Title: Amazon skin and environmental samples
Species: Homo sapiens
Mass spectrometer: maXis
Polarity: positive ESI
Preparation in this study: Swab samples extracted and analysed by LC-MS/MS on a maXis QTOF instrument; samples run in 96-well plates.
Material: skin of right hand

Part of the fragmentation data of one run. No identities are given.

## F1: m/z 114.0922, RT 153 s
90.9472 1237; 114.0924 10000

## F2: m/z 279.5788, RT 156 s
139.0464 3320; 149.0242 9961; 158.9958 3398; 195.1033 3716; 208.0886 3242; 219.0602 4663; 223.0600 6919; 259.0636 3794; 263.0863 3716; 268.0727 10000

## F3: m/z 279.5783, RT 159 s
127.0417 3765; 149.0221 5952; 150.0265 4858; 153.0601 4414; 223.0522 4858; 249.0738 3604; 259.0658 6719; 260.0701 3967; 263.1322 3401; 268.0684 10000

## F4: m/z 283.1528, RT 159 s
121.0761 1027; 122.0712 916; 135.0782 903; 145.1050 916; 201.0937 990; 207.1003 1126; 225.1073 1337; 265.1399 2351; 267.1270 916; 283.1519 10000

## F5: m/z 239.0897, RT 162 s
81.0711 717; 83.0883 850; 85.1002 745; 107.0857 871; 121.0675 541; 159.0785 815; 172.0979 1110; 203.1116 751; 221.1246 885; 239.0900 10000

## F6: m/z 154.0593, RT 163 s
93.0351 5000; 95.0264 5574; 95.0516 6888; 109.0656 4754; 109.1032 10000; 111.9873 5081; 135.0814 5411; 137.0975 5165; 143.0583 5574; 154.0591 8936

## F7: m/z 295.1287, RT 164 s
120.0790 6108; 161.1411 2764; 175.0907 2593; 180.1005 7373; 235.1050 10000; 245.0887 3311; 275.8349 3140; 277.1153 5835; 293.1350 3652; 295.1303 7954

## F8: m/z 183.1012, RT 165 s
95.0516 4021; 124.0538 3652; 132.0319 3440; 140.0479 4444; 141.9590 7992; 155.0753 6348; 165.0875 5979; 170.0529 5610; 173.0684 4867; 183.1037 10000

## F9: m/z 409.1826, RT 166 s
178.1182 6000; 207.0545 6166; 209.0819 7000; 212.0763 5917; 239.0935 10000; 275.1354 6000; 288.6996 6083; 350.8671 7083; 353.1984 6415; 364.1656 6083

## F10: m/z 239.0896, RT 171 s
89.0613 714; 95.0496 658; 99.0527 667; 109.1091 676; 123.0833 714; 137.0982 1094; 164.0588 742; 172.0936 658; 223.1328 751; 239.0898 10000

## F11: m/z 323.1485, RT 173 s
97.0545 4238; 109.1029 4304; 202.1184 4502; 207.1061 4569; 241.1011 4436; 263.1248 6356; 265.1385 10000; 284.1678 4304; 305.1393 5099; 321.1457 4502

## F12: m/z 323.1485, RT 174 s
109.0656 5044; 129.0949 4243; 152.9751 3025; 180.0631 3066; 191.0703 3193; 219.1080 3025; 257.1100 3362; 305.1533 3152; 321.1373 4285; 323.1439 10000
